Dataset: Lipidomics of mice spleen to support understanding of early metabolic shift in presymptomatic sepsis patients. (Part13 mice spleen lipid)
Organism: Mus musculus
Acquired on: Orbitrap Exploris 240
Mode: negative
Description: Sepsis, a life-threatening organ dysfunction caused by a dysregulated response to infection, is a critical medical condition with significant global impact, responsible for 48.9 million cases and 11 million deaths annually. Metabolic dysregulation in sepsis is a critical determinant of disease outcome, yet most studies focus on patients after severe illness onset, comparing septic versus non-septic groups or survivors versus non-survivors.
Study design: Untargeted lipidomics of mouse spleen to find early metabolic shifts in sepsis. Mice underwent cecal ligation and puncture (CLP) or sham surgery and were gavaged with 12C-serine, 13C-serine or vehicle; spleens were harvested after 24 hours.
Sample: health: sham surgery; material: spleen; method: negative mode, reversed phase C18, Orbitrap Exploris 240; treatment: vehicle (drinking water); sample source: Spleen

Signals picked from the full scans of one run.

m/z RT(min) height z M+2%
953.122 8.50 1.8e5 1 82
970.473 8.50 1.0e5 - -
255.822 8.51 2.3e5 - -
1118.009 8.51 1.2e5 1 47
840.516 8.52 2.3e5 1 17
762.565 8.52 2.2e5 1 16
1097.085 8.53 1.8e5 1 83
1107.980 8.53 1.7e5 1 56
902.483 8.53 1.5e5 - -
1105.982 8.55 1.1e5 1 -
205.840 8.63 4.4e5 - -
231.918 8.63 1.6e5 - -
209.834 8.63 1.5e5 - -
303.939 8.63 1.4e5 - -
219.892 8.63 1.2e5 - -
221.889 8.63 1.2e5 - -
305.936 8.63 1.1e5 - -
722.513 8.65 1.5e5 - -
880.567 8.66 2.0e5 - -
942.538 8.66 1.2e5 1 19
881.570 8.69 9.9e4 1 -
744.139 8.71 1.9e5 - -
745.138 8.71 1.5e5 1 -
1026.071 8.71 1.2e5 1 95
947.181 8.72 2.1e5 1 67
1007.145 8.73 1.2e5 1 76
869.165 8.75 1.0e5 1 -
743.139 8.76 2.5e5 - -
871.163 8.78 1.0e5 1 51
709.551 8.79 2.2e5 1 15
779.564 8.81 1.3e5 1 -
263.889 8.82 1.6e5 - -
816.575 8.83 2.3e5 1 16
766.537 8.83 2.1e5 - -
913.581 8.85 4.2e5 1 18
764.523 8.85 4.0e5 1 -
906.584 8.85 2.9e5 1 -
740.523 8.86 4.1e5 - -
217.866 8.86 2.3e5 - -
1036.541 8.86 1.0e5 1 20
